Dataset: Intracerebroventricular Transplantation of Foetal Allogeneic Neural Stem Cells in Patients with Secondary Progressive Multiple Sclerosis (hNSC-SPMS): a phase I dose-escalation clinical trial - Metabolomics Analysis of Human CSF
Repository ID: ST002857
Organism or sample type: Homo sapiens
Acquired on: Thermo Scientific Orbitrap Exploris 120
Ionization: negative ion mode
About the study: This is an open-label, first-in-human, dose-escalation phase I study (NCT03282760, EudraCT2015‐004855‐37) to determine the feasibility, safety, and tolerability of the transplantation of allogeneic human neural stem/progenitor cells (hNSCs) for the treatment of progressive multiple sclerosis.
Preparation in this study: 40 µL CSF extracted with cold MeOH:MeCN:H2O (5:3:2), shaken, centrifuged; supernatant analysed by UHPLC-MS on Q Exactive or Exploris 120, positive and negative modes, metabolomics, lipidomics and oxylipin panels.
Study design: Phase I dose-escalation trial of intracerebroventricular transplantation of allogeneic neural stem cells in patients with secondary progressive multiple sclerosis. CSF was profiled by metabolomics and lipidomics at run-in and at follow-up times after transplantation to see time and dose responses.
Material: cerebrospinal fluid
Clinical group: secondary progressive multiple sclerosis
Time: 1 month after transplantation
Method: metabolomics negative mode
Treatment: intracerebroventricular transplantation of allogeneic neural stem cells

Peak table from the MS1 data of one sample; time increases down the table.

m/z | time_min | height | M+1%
65.0145 | 4.37 | 1.4e5 | -
68.0142 | 4.39 | 1.4e5 | -
116.9725 | 4.40 | 1.5e5 | -
86.0248 | 4.40 | 8.7e4 | -
159.8939 | 4.42 | 8.4e4 | -
109.0408 | 4.43 | 8.4e4 | -
314.0825 | 4.49 | 7.6e4 | -
116.9725 | 4.50 | 1.5e5 | -
389.3086 | 4.52 | 8.2e4 | -
159.8939 | 4.52 | 9.8e4 | -
74.0248 | 4.53 | 1.9e5 | -
158.8932 | 4.55 | 6.4e4 | -
314.0826 | 4.56 | 6.3e4 | -
109.0408 | 4.57 | 6.7e4 | -
115.0401 | 4.57 | 1.1e5 | -
162.8935 | 4.58 | 1.5e5 | -
149.0096 | 4.60 | 1.3e5 | -
115.0401 | 4.61 | 1.1e5 | -
109.0408 | 4.63 | 8.2e4 | -
159.8939 | 4.63 | 9.4e4 | -
389.3087 | 4.64 | 7.3e4 | -
115.0513 | 4.67 | 1.1e5 | -
109.0408 | 4.67 | 8.7e4 | -
116.9725 | 4.68 | 1.3e5 | -
389.3086 | 4.72 | 6.3e4 | -
187.0099 | 4.74 | 1.0e5 | -
167.0377 | 4.77 | 8.8e4 | -
93.0207 | 4.79 | 1.4e5 | -
389.3086 | 4.81 | 6.4e4 | -
116.9725 | 4.84 | 1.3e5 | -
149.0096 | 4.85 | 9.7e4 | -
187.0099 | 4.87 | 1.3e5 | 8
93.0207 | 4.90 | 1.3e5 | -
116.9725 | 4.90 | 1.4e5 | -
162.8935 | 4.93 | 1.2e5 | -
93.0207 | 4.95 | 1.2e5 | -
93.0207 | 4.96 | 1.2e5 | -
149.0096 | 4.98 | 1.1e5 | -
